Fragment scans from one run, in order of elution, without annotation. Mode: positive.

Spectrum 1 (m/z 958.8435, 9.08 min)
88.113 9
369.352 11
577.518 3
605.543 3
629.548 3
641.513 3
905.755 3
923.761 11
941.725 8
958.830 100

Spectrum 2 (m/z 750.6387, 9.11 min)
88.113 46
161.132 4
166.099 4
319.226 4
369.351 94
397.383 100
697.591 4
701.548 6
709.376 17
715.597 9

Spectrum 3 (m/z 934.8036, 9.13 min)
575.502 17
589.481 10
605.547 14
615.495 18
617.514 14
661.481 13
775.639 15
899.765 24
917.719 50
934.796 100

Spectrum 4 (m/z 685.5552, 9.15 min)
161.133 2
317.211 20
369.351 51
370.353 6
371.356 5
439.382 3
440.382 3
468.413 4
650.585 2
685.551 100

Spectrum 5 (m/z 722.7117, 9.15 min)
59.063 5
369.350 100
370.354 15
371.360 14
449.360 7
577.516 15
687.561 6
687.611 5
705.574 13
722.712 26

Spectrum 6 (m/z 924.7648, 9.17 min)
369.348 4
563.504 17
575.505 4
589.518 7
609.495 6
647.523 3
889.722 30
907.735 11
907.780 3
924.751 100

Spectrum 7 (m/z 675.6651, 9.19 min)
360.352 31
640.628 100
658.636 3
675.663 15

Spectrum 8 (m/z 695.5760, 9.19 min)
147.117 2
161.133 2
243.209 2
309.242 5
327.248 10
367.334 2
369.351 47
580.540 7
660.569 2
695.583 100

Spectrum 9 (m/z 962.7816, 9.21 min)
339.290 3
601.517 35
623.498 6
625.517 12
627.534 3
645.485 6
647.500 4
927.740 73
945.752 7
962.777 100

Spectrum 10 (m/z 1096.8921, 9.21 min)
303.229 8
367.335 9
369.351 100
391.283 9
671.573 51
688.600 3
706.610 43
1096.881 27

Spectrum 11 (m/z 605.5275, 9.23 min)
237.186 8
303.232 10
317.247 8
329.237 4
357.272 4
369.352 54
493.406 4
569.434 6
587.440 10
605.532 100

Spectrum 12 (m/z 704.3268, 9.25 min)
184.071 4
243.209 3
301.218 4
319.228 25
369.351 100
370.352 8
383.331 9
385.360 3
686.575 5
687.569 40

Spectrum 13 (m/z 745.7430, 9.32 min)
59.064 14
88.113 87
383.368 11
384.372 14
687.572 5
710.598 5
745.743 100

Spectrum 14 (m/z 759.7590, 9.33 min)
102.129 100
184.074 47
185.075 6
369.345 6
370.345 5
697.603 3
699.574 3
724.622 3
759.760 76

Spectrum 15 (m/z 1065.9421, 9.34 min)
149.024 12
279.162 6
391.284 100
401.194 13
573.483 7
577.517 8
599.505 8
640.625 72
675.665 32
1065.936 20

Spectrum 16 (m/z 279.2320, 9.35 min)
98.976 100
116.986 8
149.024 36
158.997 63
159.033 41
177.008 22
177.045 15
201.047 32
219.055 27
279.234 23

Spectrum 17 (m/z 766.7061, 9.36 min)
88.114 60
102.128 100
369.352 9
679.683 3
749.505 4

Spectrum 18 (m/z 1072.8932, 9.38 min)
279.232 6
367.335 46
369.352 100
370.355 7
391.284 16
647.575 52
664.580 11
665.577 10
682.609 22
1072.882 66

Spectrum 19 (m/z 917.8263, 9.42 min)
578.519 4
598.491 4
599.503 5
600.504 11
603.535 4
604.537 8
864.749 5
882.760 100

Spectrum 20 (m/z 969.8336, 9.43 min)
184.073 14
685.556 3
934.781 3
969.831 100

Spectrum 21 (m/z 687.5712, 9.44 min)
147.115 3
161.133 4
301.214 6
319.227 25
369.352 100
687.564 52

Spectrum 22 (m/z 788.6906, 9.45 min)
102.129 24
184.073 3
515.403 2
575.500 1
603.532 1
788.690 100

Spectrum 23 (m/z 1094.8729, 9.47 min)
319.227 36
369.350 65
415.211 4
687.568 100
704.596 17
1094.869 41

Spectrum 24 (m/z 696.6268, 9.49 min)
279.231 4
369.352 10
381.353 28
383.367 100
661.587 26

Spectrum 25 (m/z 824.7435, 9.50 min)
264.268 20
502.497 7
520.508 100
824.746 20

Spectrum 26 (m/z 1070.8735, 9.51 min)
277.216 8
295.228 42
369.352 59
663.570 100
680.591 14
1070.871 24

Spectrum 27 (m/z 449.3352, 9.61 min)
59.063 89
182.019 3
449.339 100

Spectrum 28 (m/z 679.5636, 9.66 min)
199.075 16
241.087 29
255.140 11
297.149 34
353.213 29
369.346 5
511.384 13
567.440 36
623.503 100
679.565 26

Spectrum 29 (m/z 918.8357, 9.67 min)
261.222 5
369.351 5
579.531 4
599.501 18
601.519 11
605.550 17
627.533 4
865.761 5
883.772 100
901.775 16

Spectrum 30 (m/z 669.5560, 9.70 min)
161.135 9
243.211 4
279.095 6
301.218 11
363.312 5
367.348 7
369.352 66
370.354 37
652.571 12
669.562 100

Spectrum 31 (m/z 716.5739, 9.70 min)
147.117 3
319.227 5
320.229 3
369.352 100
397.382 11
398.384 10
716.578 73

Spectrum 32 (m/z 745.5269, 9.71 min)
59.063 13
341.211 12
369.351 7
370.353 3
377.282 4
663.564 5
685.561 9
709.553 73
743.169 4
745.531 100

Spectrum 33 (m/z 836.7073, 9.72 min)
88.114 6
184.075 5
367.339 4
369.350 37
370.350 6
433.319 4
653.531 3
801.698 4
819.710 4
836.703 100

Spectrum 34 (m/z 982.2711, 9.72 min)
281.056 5
291.234 8
292.238 7
355.076 9
369.351 4
656.508 6
964.734 63
965.722 26
965.766 16
982.278 100

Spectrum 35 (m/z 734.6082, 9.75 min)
303.231 7
320.238 4
369.350 100
397.384 13
398.388 12
399.389 6
671.572 26
699.606 4
717.611 18
734.617 57

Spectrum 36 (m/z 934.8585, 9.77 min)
264.267 13
367.341 3
369.351 24
371.363 4
549.470 4
614.624 17
632.636 67
899.797 15
916.848 100
934.861 74

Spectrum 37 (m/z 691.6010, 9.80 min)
147.115 3
161.133 4
277.221 10
295.229 25
323.259 6
369.350 27
370.356 8
371.359 5
397.382 80
691.596 100

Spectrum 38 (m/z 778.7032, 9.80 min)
88.113 10
221.048 3
237.042 2
473.331 3
491.339 6
507.442 3
521.454 3
743.621 21
761.636 7
778.698 100

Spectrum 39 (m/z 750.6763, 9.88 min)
88.113 21
163.075 1
369.347 2
369.364 1
397.385 3
673.606 1
715.692 3
715.724 1
733.689 2
750.666 100

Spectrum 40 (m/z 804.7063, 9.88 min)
264.268 7
369.350 21
413.267 14
414.267 16
507.435 7
575.500 24
769.644 14
786.770 35
787.668 7
804.699 100

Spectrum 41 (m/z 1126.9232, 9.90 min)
491.377 4
577.517 19
589.481 11
615.498 14
631.479 4
747.605 8
871.735 9
979.762 4
1035.826 5
1126.918 100

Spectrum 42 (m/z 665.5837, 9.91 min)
247.244 4
279.233 6
297.241 11
367.336 6
369.352 100
370.357 9
371.364 5
647.560 5
648.682 12
665.586 51

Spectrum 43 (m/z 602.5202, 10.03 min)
88.114 42
212.106 4
212.118 6
222.799 4
222.903 5
227.180 9
262.250 4
264.263 18
483.382 6
602.517 100

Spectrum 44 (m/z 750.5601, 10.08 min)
88.114 15
343.149 3
369.367 1
479.446 5
715.719 1
715.747 4
732.754 5
733.720 3
748.149 3
750.558 100

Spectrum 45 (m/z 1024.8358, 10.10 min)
317.210 3
369.352 22
370.352 2
621.449 2
685.563 3
685.612 3
687.616 3
687.643 1
989.847 25
1024.833 100

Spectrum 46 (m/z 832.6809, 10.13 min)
369.352 74
533.457 23
535.469 59
537.487 40
547.471 18
559.468 63
561.487 53
573.487 43
575.503 100
603.535 24

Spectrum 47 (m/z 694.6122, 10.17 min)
153.091 4
219.137 3
265.252 5
417.337 5
457.367 10
471.382 4
485.396 4
579.534 72
677.584 24
694.612 100

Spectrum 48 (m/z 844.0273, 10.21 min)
184.071 87
369.355 45
826.707 100

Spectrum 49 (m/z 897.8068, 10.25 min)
551.499 23
552.505 37
575.502 50
576.506 89
577.517 57
578.521 100
598.489 21
623.501 31
624.505 73
880.742 74

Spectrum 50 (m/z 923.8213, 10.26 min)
576.505 35
577.518 44
578.522 70
601.516 57
602.521 100
604.536 50
624.506 53
626.521 42
650.522 42
906.760 97

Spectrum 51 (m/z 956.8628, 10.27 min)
102.129 29
291.231 2
369.353 1
631.527 2
939.756 16
956.858 100

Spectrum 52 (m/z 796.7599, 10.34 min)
495.439 4
523.471 100
537.487 10
551.502 52

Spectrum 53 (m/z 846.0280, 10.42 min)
59.062 5
184.073 16
369.369 23
408.207 5
537.496 47
549.495 11
758.570 100
758.597 81
810.671 27
828.651 27

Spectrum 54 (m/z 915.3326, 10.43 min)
609.867 10
610.872 72
611.878 76
612.884 56
613.890 25
614.894 4
915.330 100

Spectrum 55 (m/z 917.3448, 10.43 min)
610.899 5
611.880 27
612.884 100
613.890 77
614.897 18
914.394 5
917.343 85

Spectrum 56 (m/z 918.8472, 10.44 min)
612.885 12
613.890 100
614.895 38
615.896 4
918.850 5

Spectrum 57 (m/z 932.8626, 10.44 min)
88.115 1
102.129 23
577.518 2
603.542 4
625.518 1
914.873 4
914.904 2
915.836 1
929.863 1
932.854 100

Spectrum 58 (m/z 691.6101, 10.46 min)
147.117 4
243.212 3
244.215 3
259.237 5
369.351 40
370.354 68
371.359 100
372.359 30
691.609 61

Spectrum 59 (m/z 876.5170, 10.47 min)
575.502 31
576.505 88
577.510 100
578.521 79
579.523 74
601.517 29
602.521 94
603.524 97
604.536 4
859.764 26

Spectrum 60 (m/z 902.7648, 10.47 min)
369.352 4
600.504 7
601.517 31
602.521 84
603.526 100
604.536 49
605.540 55
629.540 6
867.769 4
885.779 31

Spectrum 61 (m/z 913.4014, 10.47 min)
607.852 9
608.858 88
609.865 100
610.872 87
611.878 57
612.882 37
613.888 17

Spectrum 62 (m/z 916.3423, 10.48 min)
610.872 19
611.876 93
612.883 86
613.889 55
614.894 8
913.394 4
916.334 100

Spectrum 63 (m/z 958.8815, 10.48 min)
59.062 1
88.113 1
102.129 26
654.624 1
941.770 1
955.787 1
958.872 100

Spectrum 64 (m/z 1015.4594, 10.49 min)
102.129 5
116.144 29
369.349 4
370.352 8
575.497 8
601.522 3
895.692 6
955.281 4
955.727 100
956.745 3

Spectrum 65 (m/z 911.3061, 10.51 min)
605.841 2
606.846 17
607.853 19
608.860 19
609.867 15
610.870 13
611.878 8
612.885 5
613.891 2
911.308 100

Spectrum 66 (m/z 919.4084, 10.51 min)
612.887 6
613.892 67
614.895 100
615.900 10

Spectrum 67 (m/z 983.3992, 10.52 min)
88.114 11
612.900 1
613.886 6
614.895 12
615.908 3
924.304 1
966.739 1
966.789 1
980.317 1
983.397 100

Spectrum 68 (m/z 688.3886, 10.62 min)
369.351 100
370.353 5
670.442 15

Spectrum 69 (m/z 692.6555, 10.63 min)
369.351 45
370.355 100
371.359 68
675.594 3

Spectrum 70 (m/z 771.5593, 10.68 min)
343.194 44
361.209 3
369.350 10
369.366 5
370.355 2
403.218 4
753.819 2
771.556 100

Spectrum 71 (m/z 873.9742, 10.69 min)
575.493 26
575.544 26
576.513 42
576.536 43
577.515 21
599.497 19
600.512 42
601.500 31
786.601 100
856.785 28

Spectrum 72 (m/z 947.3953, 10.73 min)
88.113 3
610.869 8
611.882 9
612.888 6
641.921 3
642.919 14
643.935 19
644.939 10
645.941 4
947.385 100

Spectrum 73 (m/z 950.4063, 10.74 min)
612.882 2
613.890 21
614.897 2
644.939 4
645.945 47
646.948 4
950.406 100

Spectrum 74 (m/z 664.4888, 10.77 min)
102.125 11
295.227 14
333.215 12
369.352 100
370.355 44
552.321 12
629.514 35
647.536 50
655.992 17
664.492 40

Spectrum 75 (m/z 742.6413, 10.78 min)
247.241 3
261.270 3
369.350 12
383.353 4
397.384 100
725.606 6
742.648 57

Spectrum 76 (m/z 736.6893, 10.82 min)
88.113 75
369.353 33
370.356 8
431.284 11
449.293 12
701.571 49
701.748 12
719.589 31
719.760 9
736.688 100

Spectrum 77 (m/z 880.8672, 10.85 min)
551.504 11
552.506 13
577.518 18
578.523 65
579.528 81
580.539 56
581.542 59
605.550 19
606.553 76
607.558 100

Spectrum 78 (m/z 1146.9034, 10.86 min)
257.118 1
313.181 4
319.228 2
369.242 4
369.352 28
370.251 14
425.305 1
426.313 9
1051.644 1
1146.903 100

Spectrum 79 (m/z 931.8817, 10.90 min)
576.504 30
603.533 57
604.537 100
630.552 60
631.565 55
632.569 98
633.582 41
634.584 95
658.584 37
914.824 36

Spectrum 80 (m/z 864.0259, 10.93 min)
536.512 9
562.535 9
563.538 58
564.538 100
565.548 20
566.553 19
589.558 16
590.558 20
604.533 18
846.808 14

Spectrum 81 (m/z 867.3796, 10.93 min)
579.532 100
580.536 48

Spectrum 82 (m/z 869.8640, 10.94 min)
579.534 14
580.537 61
581.541 100
582.543 83

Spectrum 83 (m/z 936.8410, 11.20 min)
369.355 100
552.513 32
579.530 33
607.560 27
608.567 26
609.574 38
635.588 28
662.612 74
663.622 62
919.805 32

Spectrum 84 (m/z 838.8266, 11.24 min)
369.349 5
537.515 15
551.511 8
565.550 100
579.535 7
593.579 11
761.507 14
778.592 6
791.546 8
821.793 4

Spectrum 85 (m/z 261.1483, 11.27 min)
98.976 100
99.979 34
140.003 22
141.006 20
158.997 30
159.034 18
160.000 31
160.038 25
201.061 12
220.057 16

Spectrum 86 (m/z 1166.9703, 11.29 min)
369.350 7
429.372 100
445.366 29
763.579 4
1131.927 8
1149.939 24
1166.963 46

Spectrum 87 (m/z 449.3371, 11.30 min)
59.063 71
102.125 3
368.344 11
449.336 100

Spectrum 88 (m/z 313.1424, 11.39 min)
91.056 60
149.024 100
205.087 66
222.122 11
296.152 7
296.232 7
313.141 80

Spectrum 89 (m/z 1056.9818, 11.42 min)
88.114 7
369.350 3
370.360 3
617.412 2
671.454 1
1038.991 3
1039.921 2
1039.992 1
1053.576 3
1056.986 100

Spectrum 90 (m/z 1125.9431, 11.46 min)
369.347 8
429.373 100
430.382 3
1125.936 26

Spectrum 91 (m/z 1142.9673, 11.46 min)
369.354 7
427.358 4
429.372 100
445.368 64
1082.877 4
1108.039 4
1125.945 17
1142.962 49

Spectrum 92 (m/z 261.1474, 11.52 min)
98.975 100
99.980 18
139.999 18
141.007 21
158.995 39
159.035 12
160.001 48
160.036 34
177.007 12
244.187 8

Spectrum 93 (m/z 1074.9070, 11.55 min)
203.107 6
369.349 4
473.398 9
529.460 29
545.460 8
775.575 4
997.788 16
1027.826 16
1057.876 4
1074.908 100

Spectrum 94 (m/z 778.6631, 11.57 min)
221.047 14
237.041 12
370.356 7
473.323 17
491.336 16
725.599 9
743.619 98
761.631 26
761.804 6
778.656 100

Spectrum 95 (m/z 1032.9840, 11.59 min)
88.113 9
477.236 3
663.618 2
689.643 3
972.725 2
983.765 7
997.834 4
999.800 10
1015.824 4
1032.982 100

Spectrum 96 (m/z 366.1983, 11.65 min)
88.113 63
102.130 6
201.045 11
279.094 100
295.227 10
331.255 4
349.265 6
349.292 4
349.317 4
366.199 14

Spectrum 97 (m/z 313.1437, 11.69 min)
91.055 76
121.036 4
149.022 100
205.087 23
222.126 11
226.989 4
295.167 4
295.226 12
296.191 16
313.141 50

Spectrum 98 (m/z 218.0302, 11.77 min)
98.976 100
101.059 16
111.045 9
140.003 14
158.012 65
158.995 17
159.034 9
176.022 14
188.155 9
201.116 12

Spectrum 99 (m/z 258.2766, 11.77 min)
58.066 12
88.112 16
88.118 24
98.975 10
157.018 14
165.131 10
175.989 10
223.978 14
241.001 15
258.277 100

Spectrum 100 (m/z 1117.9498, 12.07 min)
369.352 10
429.373 34
731.598 1
749.606 12
1117.945 100

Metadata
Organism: Rattus norvegicus
Study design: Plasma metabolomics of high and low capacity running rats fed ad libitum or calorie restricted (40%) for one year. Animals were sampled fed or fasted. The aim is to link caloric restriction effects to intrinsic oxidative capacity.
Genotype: low capacity runner
Material: plasma
Method: reversed phase LC-QTOF
Feeding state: Fast
Treatment: caloric restriction 40%
Time: 52 weeks of diet
Title: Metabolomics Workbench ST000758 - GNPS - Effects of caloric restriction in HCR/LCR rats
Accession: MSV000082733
